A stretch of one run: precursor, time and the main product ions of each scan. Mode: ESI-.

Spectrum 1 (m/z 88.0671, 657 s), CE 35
#m/z	Height (%)
41.020	2
41.998	62
44.998	17
86.051	100
88.067	51

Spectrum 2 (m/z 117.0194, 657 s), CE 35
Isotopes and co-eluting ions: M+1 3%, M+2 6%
#m/z	Height (%)
59.014	100

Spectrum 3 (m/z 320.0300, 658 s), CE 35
#m/z	Height (%)
59.014	3
65.901	2
74.024	2
79.957	38
80.957	3
80.965	3
83.931	3
106.981	3
143.952	6
173.005	4
189.000	5
215.015	2
231.011	5
233.026	4
236.009	4
237.092	31
238.095	100
239.087	4
260.009	9
320.029	3

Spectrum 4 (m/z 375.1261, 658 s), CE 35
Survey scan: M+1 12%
#m/z	Height (%)
79.957	18
106.981	2
237.091	100
238.094	4

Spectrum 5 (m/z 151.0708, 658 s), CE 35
#m/z	Height (%)
86.051	35
88.067	100
106.077	65
151.071	10

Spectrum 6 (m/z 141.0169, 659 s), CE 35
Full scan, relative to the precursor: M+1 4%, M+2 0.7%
#m/z	Height (%)
59.014	100

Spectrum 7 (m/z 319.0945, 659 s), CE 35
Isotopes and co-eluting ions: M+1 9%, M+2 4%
#m/z	Height (%)
59.014	5
79.957	37
80.957	3
80.965	3
81.953	4
106.981	4
143.952	5
161.963	2
173.005	4
189.000	8
215.015	3
231.010	4
236.009	4
237.091	25
238.095	100
239.087	8
260.009	7

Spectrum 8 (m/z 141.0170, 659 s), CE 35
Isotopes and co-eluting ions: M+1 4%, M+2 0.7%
#m/z	Height (%)
41.998	3
59.014	100
60.017	95

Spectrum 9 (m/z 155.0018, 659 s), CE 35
#m/z	Height (%)
59.014	100

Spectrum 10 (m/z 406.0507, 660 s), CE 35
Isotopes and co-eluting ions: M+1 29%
#m/z	Height (%)
55.084	5
59.014	100
79.957	22
86.055	5
89.980	7
106.980	15
165.941	5
235.076	14
237.091	10
250.039	5
346.028	8
369.792	5

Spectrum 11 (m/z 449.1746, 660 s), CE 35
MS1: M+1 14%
#m/z	Height (%)
79.957	3
211.075	100
212.078	2
237.091	31

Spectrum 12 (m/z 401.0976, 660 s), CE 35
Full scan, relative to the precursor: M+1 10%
#m/z	Height (%)
59.014	2
79.957	4
237.091	100
238.094	4
319.094	8

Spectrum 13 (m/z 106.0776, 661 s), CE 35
#m/z	Height (%)
42.994	3
44.998	100
45.993	65
46.001	52
59.014	10
60.017	14
65.996	4
106.077	15

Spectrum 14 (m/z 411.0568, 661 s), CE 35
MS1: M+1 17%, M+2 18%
#m/z	Height (%)
79.957	7
237.091	100
238.094	3

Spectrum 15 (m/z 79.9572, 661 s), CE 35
#m/z	Height (%)
43.249	16
43.686	13
44.459	15
45.258	12
47.780	13
50.727	26
51.703	13
53.799	12
55.664	12
59.475	13
69.992	12
79.957	100

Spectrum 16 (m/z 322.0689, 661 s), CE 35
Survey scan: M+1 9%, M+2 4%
#m/z	Height (%)
61.988	68
79.957	32
106.980	5
237.091	100
322.069	5

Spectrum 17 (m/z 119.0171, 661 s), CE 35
#m/z	Height (%)
59.014	100

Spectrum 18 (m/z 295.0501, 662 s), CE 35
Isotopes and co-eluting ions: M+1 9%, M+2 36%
#m/z	Height (%)
52.919	3
79.957	46
80.965	4
83.934	3
90.859	3
103.889	3
106.981	8
138.138	3
237.091	100
252.997	3
295.049	9

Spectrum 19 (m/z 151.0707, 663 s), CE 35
#m/z	Height (%)
59.014	6
86.051	39
88.067	100
106.077	65
151.070	11

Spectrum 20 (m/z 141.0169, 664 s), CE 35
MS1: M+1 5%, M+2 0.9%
#m/z	Height (%)
59.014	100

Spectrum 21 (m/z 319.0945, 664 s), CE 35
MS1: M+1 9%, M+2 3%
#m/z	Height (%)
79.957	29
106.981	4
237.091	100

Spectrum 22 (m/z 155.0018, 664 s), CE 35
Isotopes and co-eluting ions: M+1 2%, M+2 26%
#m/z	Height (%)
59.014	100

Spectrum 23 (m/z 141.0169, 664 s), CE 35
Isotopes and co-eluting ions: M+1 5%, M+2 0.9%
#m/z	Height (%)
41.998	2
59.014	100
60.017	94

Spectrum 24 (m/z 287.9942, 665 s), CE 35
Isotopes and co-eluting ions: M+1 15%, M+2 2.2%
#m/z	Height (%)
59.014	100
143.952	4
203.973	2
227.973	2

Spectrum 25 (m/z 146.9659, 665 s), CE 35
#m/z	Height (%)
61.988	100

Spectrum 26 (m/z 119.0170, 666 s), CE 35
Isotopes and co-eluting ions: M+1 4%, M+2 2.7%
#m/z	Height (%)
59.014	100

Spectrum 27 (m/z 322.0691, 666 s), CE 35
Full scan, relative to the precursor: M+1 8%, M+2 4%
#m/z	Height (%)
59.014	3
61.988	79
79.957	42
80.965	3
94.072	3
100.911	3
106.980	7
115.036	2
236.142	3
237.091	100
262.184	3
322.069	7

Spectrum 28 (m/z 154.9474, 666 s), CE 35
#m/z	Height (%)
59.014	100

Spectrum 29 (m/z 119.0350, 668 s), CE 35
#m/z	Height (%)
59.014	100

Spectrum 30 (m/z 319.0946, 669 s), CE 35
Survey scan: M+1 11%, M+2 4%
#m/z	Height (%)
59.014	3
79.957	33
106.981	4
237.091	100

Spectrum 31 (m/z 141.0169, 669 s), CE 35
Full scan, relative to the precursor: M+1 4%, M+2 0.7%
#m/z	Height (%)
59.014	100

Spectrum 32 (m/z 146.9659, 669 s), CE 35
#m/z	Height (%)
61.988	100

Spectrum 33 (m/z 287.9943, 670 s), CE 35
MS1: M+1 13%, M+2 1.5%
#m/z	Height (%)
59.014	100
79.957	2
143.952	5
203.973	3
206.060	5
227.973	2

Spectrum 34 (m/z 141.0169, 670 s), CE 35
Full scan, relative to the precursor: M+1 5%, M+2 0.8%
#m/z	Height (%)
41.998	3
59.014	100
60.017	99

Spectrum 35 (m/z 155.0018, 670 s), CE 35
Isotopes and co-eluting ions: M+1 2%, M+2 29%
#m/z	Height (%)
59.014	100

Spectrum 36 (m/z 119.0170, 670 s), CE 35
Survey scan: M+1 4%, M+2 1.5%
#m/z	Height (%)
59.014	100

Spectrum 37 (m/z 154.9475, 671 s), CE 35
#m/z	Height (%)
59.014	100

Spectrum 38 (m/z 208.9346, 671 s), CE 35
#m/z	Height (%)
44.998	95
45.994	5
59.014	100
68.995	38
112.985	15
127.001	22
176.810	5
198.121	5
206.073	5

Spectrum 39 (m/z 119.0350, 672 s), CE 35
#m/z	Height (%)
59.014	100

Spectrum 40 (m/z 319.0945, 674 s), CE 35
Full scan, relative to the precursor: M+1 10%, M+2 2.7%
#m/z	Height (%)
59.014	5
61.988	3
79.957	34
94.925	2
106.981	5
237.091	100

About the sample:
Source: Homo sapiens
Mass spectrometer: Thermo Orbitrap Fusion Lumos Tribrid
Preparation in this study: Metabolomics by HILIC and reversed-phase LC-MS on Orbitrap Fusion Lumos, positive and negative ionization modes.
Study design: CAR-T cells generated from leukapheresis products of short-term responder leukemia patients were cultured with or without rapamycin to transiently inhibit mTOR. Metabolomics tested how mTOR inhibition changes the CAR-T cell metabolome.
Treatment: untreated control
Health: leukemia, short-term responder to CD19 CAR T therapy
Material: CAR-T cells
Method: HILIC negative mode
Title: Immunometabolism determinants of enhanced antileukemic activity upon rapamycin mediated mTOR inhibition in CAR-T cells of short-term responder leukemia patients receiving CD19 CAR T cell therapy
